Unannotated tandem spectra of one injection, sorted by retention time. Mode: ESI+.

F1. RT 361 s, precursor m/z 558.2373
strong (>30%): 187.0683 225.1249 281.0803 316.1086
medium (5-30%): 102.0568 116.0696 130.0539 141.0635 148.0589 159.0785 170.0428 195.0765 197.1243 241.0799 254.1455 259.0915 298.0987 299.0827 309.0565 314.0922 336.0879 383.1822 411.1705 411.1917 540.1868
weak (<5%): 84.0438 86.1010 215.1386 244.1023 253.0892 278.0682 411.1574

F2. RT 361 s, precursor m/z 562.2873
strong (>30%): 86.1020 132.1026 244.0972 263.1395 300.1534
medium (5-30%): 70.0677 84.0463 86.0943 116.0686 136.0806 141.0572 141.0723 159.1127 169.0635 178.0852 187.1008 187.1128 189.1187 245.0973 245.1960 263.1227 282.1414 300.1136 308.0983 318.1974 383.2015 389.1266 544.1754
weak (<5%): 291.1743

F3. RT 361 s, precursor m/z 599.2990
strong (>30%): 300.1554
medium (5-30%): 132.1059 244.1111 254.1489 282.1477 301.0813 441.1911 452.1672
weak (<5%): 86.0964 132.0983 169.0627 209.0928 244.0846 300.1906

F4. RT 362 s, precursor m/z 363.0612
strong (>30%): 154.0858 317.0591
medium (5-30%): 72.0832 126.0914 136.0733 156.0803 162.9821 211.0145 274.0034 317.1520 335.0671 345.1085 363.0645
weak (<5%): 70.0659 84.0448 86.0966 107.0497 110.0709 178.9758 180.0835 181.0919 183.1113 188.9887 211.1058 219.0575 228.1116 246.0601 257.1508 275.0120 289.0570 299.1333 301.1501 315.0363 345.1447 345.1807 350.1820

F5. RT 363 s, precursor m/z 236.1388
strong (>30%): 71.0645 77.0419 103.0550 148.0749 149.0605
medium (5-30%): 55.0204 65.0438 72.9409 80.0473 81.0335 84.0870 89.9444 91.0528 93.0679 93.0771 115.9533 138.0529 150.0502 150.0934
weak (<5%): 51.0244 55.9325 190.0913

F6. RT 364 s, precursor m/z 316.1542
strong (>30%): 184.0748 185.0834 285.1345 316.1526
medium (5-30%): 156.0861 166.0653 167.0724 168.0841 180.0795 216.0993 240.1365 242.0853 256.1302 284.1310
weak (<5%): 55.0573 72.0828 86.0961 95.0618 128.0634 139.0549 141.0735 151.0580 152.0610 158.0945 162.0967 170.0601 171.0835 186.0916 187.0864 196.0831 199.1074 212.1029 226.0787 228.1022 271.1648 283.0455

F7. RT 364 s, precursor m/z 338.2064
strong (>30%): 70.0683 144.1003 241.1539
medium (5-30%): 98.0617 126.0537 195.1097 195.1225 204.0575 320.1845 338.2101
weak (<5%): 60.0824 167.1196 177.0697 177.0992 239.1087

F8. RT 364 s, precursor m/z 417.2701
strong (>30%): 86.0975 185.1270 371.1551
medium (5-30%): 69.0739 84.0826 128.0713 130.0763 152.0360 156.0763 157.1221 157.1322 196.9892 231.0703 233.1408 233.1591 235.1069 245.1708 253.1859 256.0989 298.2086 382.1543 399.1560 399.1729
weak (<5%): 68.0519 84.0423 129.1035 245.1801 245.1951

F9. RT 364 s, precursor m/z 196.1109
strong (>30%): 167.0728 180.0796 196.1108
medium (5-30%): 115.0572 126.0508 128.0569 139.0523 140.0591 141.0671 152.0615 153.0532 154.0622 166.0648 168.0836 178.0701 178.0826 179.0747 181.0931 194.0992
weak (<5%): 72.0840 77.0412 80.0539 81.0733 96.0502 108.0454 114.0388 127.0537 127.0596 151.0588 153.0671 154.0745 165.0253 165.0706

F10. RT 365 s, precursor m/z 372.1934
strong (>30%): 73.0476 84.0461 85.0504 86.0983 129.0653 240.1001 241.0994 244.1411 268.0014 282.0480
medium (5-30%): 130.0480 130.0704 132.0997 133.1036 148.0567 168.0872 179.0831 195.0743 197.1266 198.1323 205.0535 212.1009 213.1059 243.1328 250.9632 251.9630 251.9780 266.0127 266.9850 267.0002 269.9761 281.0582 309.1615 355.1578 356.0650 356.0800

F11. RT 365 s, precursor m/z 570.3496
strong (>30%): 245.1850
medium (5-30%): 86.0957 116.0729 263.1444
weak (<5%): 197.0773 213.1271 224.0397 231.1248 244.0867 409.1736

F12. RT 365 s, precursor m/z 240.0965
strong (>30%): 196.1117 207.1014 224.1058
medium (5-30%): 77.0425 137.0604 141.0697 167.0712 168.0762 199.0002 206.0908 225.1123
weak (<5%): 57.0361 65.0353 118.0675 122.0562 128.0625 140.0206 148.0765 150.0580 163.0429 165.0516 179.0781 180.0672 194.0937 198.1229 208.1104 222.0912 222.1353 223.0955

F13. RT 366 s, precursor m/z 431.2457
strong (>30%): 84.0792 86.0980 157.1349 185.1249 187.1055 245.1873 247.1186 247.1355 339.0819
medium (5-30%): 70.0690 72.0849 130.0900 142.0826 157.1258 184.0785 186.0502 187.1240 197.1012 204.1200 205.0758 227.1792 250.0809 263.1343 273.1449 300.0747 301.0987 316.1505 367.1556

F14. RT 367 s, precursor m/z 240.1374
strong (>30%): 196.1106 207.1023 224.1039 240.1352
medium (5-30%): 128.0581 165.0552 168.0806 169.0865 181.0798 196.0731 225.1003 225.1131
weak (<5%): 84.0475 141.0649 141.0698 153.0584 154.0631 155.0851 156.0815 167.0730 178.0587 179.0762 194.1004 223.0954

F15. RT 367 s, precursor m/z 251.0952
strong (>30%): 55.9853 56.9685 84.0466 99.0027 112.9975 121.9940 126.0906 136.0735 140.0081 140.0387 161.0723 173.0661 194.0233 205.0998
medium (5-30%): 57.0329 70.0691 98.9781 111.0416 121.0301 122.0648 129.0682 131.0042 134.0945 187.0853 236.0620

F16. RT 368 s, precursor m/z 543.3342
strong (>30%): 86.0978 245.1840
medium (5-30%): 156.0815 245.2070 281.1159 281.1443
weak (<5%): 162.0942 299.1071 395.0721 451.1761 525.2310

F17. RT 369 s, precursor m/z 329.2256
strong (>30%): 70.0670 98.9848 229.1549 230.1552
medium (5-30%): 55.0573 71.0697 72.0810 80.9742 150.0303 162.0600 170.1374 173.1033 181.0931 197.1298 209.0978 210.0867 237.1007 283.0952 283.1231 289.1226 296.1174 311.1640 314.1242
weak (<5%): 73.0952 131.0042 154.0911 166.0575 169.0755 185.1273

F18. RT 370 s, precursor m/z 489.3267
strong (>30%): 86.0977 245.1855
medium (5-30%): 213.1235 217.1346 245.1254
weak (<5%): 70.0692 116.0742 136.0779 211.0903 247.1238 257.1225 263.0633 294.1041 321.1169

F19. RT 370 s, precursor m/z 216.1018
strong (>30%): 183.0664 184.0738 196.0794 198.0904 216.1021
medium (5-30%): 115.0558 127.0530 128.0616 129.0655 139.0528 140.0552 141.0689 151.0515 152.0612 153.0715 154.0646 155.0532 166.0670 167.0742 168.0794 169.0853 170.0576 170.0944
weak (<5%): 116.0512 126.0479 129.0751 142.0724 143.0830 144.0464 152.0821 155.0796 158.0978 181.0553 182.0633 186.0927 198.0541

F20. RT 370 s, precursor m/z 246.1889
strong (>30%): 86.0973 87.1008
medium (5-30%): 69.0727 70.0742 121.0821 129.1093 172.1111 246.1913
weak (<5%): 56.0512 57.0584 72.0807 80.0495 109.0503 133.1035 142.0569 158.0819 168.9616 173.0614 186.0924 228.0646

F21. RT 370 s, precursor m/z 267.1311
strong (>30%): 154.0480 196.0927 267.1329
medium (5-30%): 82.9809 105.0330 135.0981 149.0663 154.0753 155.0738 161.0617 161.0769 165.0705 207.1868 250.9629
weak (<5%): 61.0114

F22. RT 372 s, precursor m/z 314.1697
strong (>30%): 84.0470 86.0954 132.1016 155.0836
medium (5-30%): 69.0733 70.0663 98.0628 110.0570 110.0667 157.1365 183.0651 191.0030 191.9824 196.0515 197.1239 215.1096
weak (<5%): 134.0914 183.0732

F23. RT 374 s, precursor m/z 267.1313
strong (>30%): 154.0510 267.1299
medium (5-30%): 95.0576 111.0520 122.0999 123.0405 124.0727 131.0045 153.0689 154.0856 159.0381 168.0623 177.1072 180.0871 193.1241
weak (<5%): 79.0535 82.0496 106.0676 175.0528 203.0637

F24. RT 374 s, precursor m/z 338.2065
strong (>30%): 70.0670 144.1028 241.1518 338.2068
medium (5-30%): 98.0600 126.0520 167.1160 200.0633 213.1189 294.1573 320.1697
weak (<5%): 118.0698 123.0460 126.0443 176.1066 186.0993 195.1149 320.1515

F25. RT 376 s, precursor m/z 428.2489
strong (>30%): 214.1173
medium (5-30%): 72.0828 116.0721 127.0892 141.1043 169.0958 186.1258 197.0899 215.1382 285.1987 313.1809
weak (<5%): 55.0569 87.0541 124.0788 180.0601 229.1527 237.0746 254.0969 268.1602 285.1212 410.2276 411.2174 428.2469

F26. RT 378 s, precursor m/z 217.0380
strong (>30%): 56.9697 84.9584 144.0826
medium (5-30%): 55.0557 55.9616 69.0721 71.9540 77.0363 111.0490 121.0658 155.0667 160.0925 171.0553 173.0777 199.1171 202.1135
weak (<5%): 91.0574

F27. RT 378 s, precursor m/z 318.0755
strong (>30%): 55.9376 72.0829 86.0995 124.9680 142.9809 158.0069 171.9863 176.0145 185.1679 187.0935 226.0665 255.1262 300.1555
medium (5-30%): 69.0697 70.0686 71.9299 72.9390 74.9516 87.0522 110.9508 129.0610 131.0018 137.0606 155.1141 157.9959 159.1102 171.0262 183.1075 191.0682 204.0135 208.0939 225.0187 229.0867 242.0624 272.1583
weak (<5%): 79.0566

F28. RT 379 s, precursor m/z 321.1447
strong (>30%): 100.0778 128.0722 275.1367
medium (5-30%): 70.0658 82.0680 84.0824 132.0779 136.9350 143.0363 170.0513 176.1055 178.0847 189.0293 204.0251 213.1167 277.0882
weak (<5%): 120.0764

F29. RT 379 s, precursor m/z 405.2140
strong (>30%): 70.0675 120.0824 141.1005 166.0881 169.0965 177.0475 240.1348
medium (5-30%): 72.0821 124.0782 129.0662 143.0793 145.0262 147.0662 210.1122 212.1336 228.1361 230.1485 231.1675 237.1202 241.0771 256.1348 314.0096 333.1514 342.1028 346.1265 359.1797
weak (<5%): 60.0469 68.0514 84.0449 102.0533 146.0560 159.1136 237.1071 247.1345 308.1465

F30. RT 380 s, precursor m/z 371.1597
strong (>30%): 161.0598 178.0859 250.9698 266.9979
medium (5-30%): 73.0489 86.0988 115.0548 143.0473 160.0756 176.0733 201.1239 222.9409 265.0221 281.0510 355.0688 371.1601
weak (<5%): 70.0669 77.0395 111.0409 116.0691 129.0546 132.0771 132.0858 133.0681 144.1003 149.0501 178.9630 190.9941 205.0157 206.0865 207.0330 248.9811 248.9939 268.9711 285.0117 339.0344

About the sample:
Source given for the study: vinegar
Instrument: Agilent 5977B,  TripleTOF5600
Material: commercial vinegar
Project: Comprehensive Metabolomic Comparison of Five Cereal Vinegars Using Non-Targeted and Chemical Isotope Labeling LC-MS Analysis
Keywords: GC-MS, LC-MS
Repository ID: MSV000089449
